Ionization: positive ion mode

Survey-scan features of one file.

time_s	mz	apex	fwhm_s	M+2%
978	676.623	5.2e1	8	-
978	496.457	3.8e1	10	-
978	338.326	2.7e1	4	-
978	586.497	2.3e1	7	-
978	638.612	4.9e1	3	-
978	485.312	2.4e1	5	-
978	570.545	2.0e1	4	-
978	544.446	1.8e1	4	-
978	430.880	1.3e1	3	-
979	610.589	5.3e1	12	-
979	536.487	5.2e1	9	-
979	522.465	3.7e1	7	-
979	537.484	3.0e1	5	-
979	577.506	2.8e1	7	-
979	692.664	2.0e1	4	-
979	644.568	4.8e1	29	-
979	540.507	4.7e1	14	-
979	660.591	4.6e1	10	-
979	633.564	3.6e1	5	-
979	656.567	3.4e1	6	-
979	603.523	3.1e1	13	-
979	714.626	2.2e1	4	-
979	654.640	1.4e1	6	-
979	603.360	1.1e1	4	-
979	284.291	1.1e1	4	-
980	576.510	5.7e1	6	-
980	534.472	3.7e1	14	-
980	672.611	3.5e1	4	-
980	226.949	2.8e1	15	-
980	136.026	1.6e1	12	-
980	512.490	3.5e1	14	-
980	525.484	2.6e1	5	-
980	102.136	2.5e1	6	-
980	129.991	2.3e1	7	-
980	480.419	1.7e1	4	-
980	186.145	1.2e1	5	-
980	105.964	1.0e1	5	-
981	574.505	4.0e1	5	-
981	567.531	3.6e1	6	-
981	623.591	2.9e1	4	-
981	597.572	2.8e1	4	-
981	712.632	1.6e1	5	-
981	754.647	1.3e1	5	-
981	433.198	1.2e1	2	-
981	590.524	6.5e1	5	-
981	562.496	5.5e1	8	-
981	632.565	5.2e1	3	-
981	619.557	4.1e1	6	-
981	583.558	3.5e1	7	-
981	494.439	2.1e1	6	-
981	124.092	1.0e1	5	-
982	636.597	5.8e1	11	-
982	548.490	4.9e1	5	-
982	215.122	2.7e1	5	-
982	673.593	2.3e1	6	-
982	537.498	2.0e1	6	-
982	622.590	6.2e1	25	-
982	554.532	4.9e1	4	-
982	706.664	2.6e1	4	-
982	611.596	2.4e1	4	-
982	640.541	1.8e1	5	-
982	483.449	1.0e1	6	-
983	638.613	4.3e1	6	-
983	595.557	3.8e1	7	-
983	649.599	3.4e1	13	-
983	560.484	3.2e1	3	-
983	645.580	2.5e1	11	-
983	301.142	1.8e1	4	-
983	687.635	1.5e1	4	-
983	582.562	5.9e1	7	-
983	652.624	4.2e1	21	-
983	658.579	3.9e1	3	-
983	546.469	2.6e1	6	-
983	572.485	2.4e1	6	-
983	182.185	2.3e1	5	-
984	607.555	4.4e1	15	-
984	526.505	3.5e1	6	-
984	265.956	2.8e1	5	-
984	158.964	2.3e1	4	-
984	243.876	1.8e1	6	-
984	734.677	1.4e1	4	-
984	619.407	1.2e1	5	-
984	495.433	1.2e1	4	-
984	596.572	5.4e1	10	-
984	524.482	5.1e1	5	-
984	619.566	4.5e1	6	-
984	664.625	3.9e1	8	-
984	666.649	2.5e1	4	-
984	701.619	2.4e1	5	-
984	544.452	1.1e1	5	-
985	688.619	4.0e1	9	-
985	229.139	3.2e1	7	-
985	184.988	3.0e1	3	-
985	600.513	2.8e1	4	-
985	338.325	2.6e1	11	-
985	471.308	1.8e1	4	-
985	365.858	1.0e1	5	-
985	149.932	1.0e1	3	-
985	639.172	4.7e1	10	-
985	506.437	2.7e1	3	-
985	621.375	2.2e1	5	-
985	654.168	1.7e1	4	-
985	223.985	1.6e1	8	-
986	616.113	4.4e1	5	-
986	602.517	4.3e1	3	-
986	273.160	3.6e1	6	-
986	549.477	2.5e1	5	-
986	687.619	1.9e1	7	-
986	485.342	1.6e1	8	-
986	243.880	1.5e1	8	-
986	638.174	6.3e1	6	-
986	182.194	1.9e1	3	-
986	217.099	1.6e1	4	-
986	618.110	1.5e1	8	-
987	574.493	4.1e1	11	-
987	678.634	3.8e1	7	-
987	184.982	3.3e1	6	-
987	158.968	2.3e1	3	-
987	365.110	1.0e1	3	-
987	614.522	3.6e1	5	-
987	686.624	2.8e1	7	-
987	139.989	2.5e1	5	-
987	643.555	1.6e1	4	-
987	493.426	1.1e1	4	-
988	588.514	4.7e1	23	-
988	565.506	3.7e1	7	-
988	534.466	3.6e1	6	-
988	359.214	1.4e1	4	-
988	660.598	4.7e1	13	-
988	146.984	4.1e1	18	-
988	551.497	3.4e1	6	-
988	508.461	2.7e1	4	-
988	482.436	1.8e1	4	-
989	607.248	5.4e1	4	-
989	536.488	4.8e1	4	-
989	606.233	3.7e1	3	-
989	215.125	2.4e1	6	-
989	530.435	1.3e1	13	-
989	550.508	5.1e1	3	-
989	657.566	1.6e1	3	-
989	695.669	1.5e1	6	-
989	681.603	1.2e1	4	-
989	100.511	1.1e1	5	-
990	588.504	4.2e1	5	-
990	623.586	3.3e1	5	-
990	560.491	3.3e1	10	-
990	525.482	2.6e1	4	-
990	698.603	2.5e1	6	-
990	102.096	1.8e1	6	-
990	650.618	5.1e1	4	-
990	546.465	2.9e1	5	-
990	752.633	1.0e1	5	-
991	593.546	3.6e1	10	-
991	633.569	3.4e1	4	-
991	569.554	2.2e1	4	-
991	484.457	2.0e1	8	-
991	523.475	1.9e1	6	-
991	399.286	1.9e1	5	-
991	674.605	3.4e1	2	-
991	672.594	3.1e1	10	-
991	518.430	2.4e1	7	-
991	217.105	1.5e1	6	-
991	519.426	1.5e1	4	-
991	464.397	1.1e1	5	-
992	632.574	5.2e1	9	-
992	324.316	4.9e1	4	-
992	662.604	4.5e1	9	-
992	583.559	3.2e1	4	-
992	692.662	3.2e1	7	-
992	586.483	2.9e1	8	-
992	600.491	2.7e1	3	-
992	532.449	2.6e1	6	-
992	524.485	5.1e1	14	-
992	324.311	4.9e1	5	-
992	226.947	3.9e1	10	-
992	659.588	2.0e1	2	-
992	111.526	1.2e1	9	-
993	576.508	5.6e1	11	-
993	265.959	4.6e1	4	-
993	522.467	3.6e1	15	-
993	568.549	5.0e1	5	-
993	650.609	5.0e1	6	-
993	638.613	4.4e1	9	-
993	526.503	3.5e1	10	-
993	601.498	2.4e1	4	-
993	523.471	2.3e1	8	-
993	705.650	2.1e1	3	-
993	661.592	2.1e1	4	-
993	585.477	1.8e1	4	-
994	520.458	3.0e1	4	-
994	565.514	2.9e1	7	-
994	651.629	2.4e1	3	-
994	170.098	1.7e1	4	-
994	567.313	1.6e1	7	-
994	583.437	1.3e1	5	-
994	624.596	4.2e1	11	-
994	607.567	3.5e1	3	-
994	619.550	3.1e1	4	-
994	589.514	3.0e1	5	-
994	563.503	2.6e1	6	-
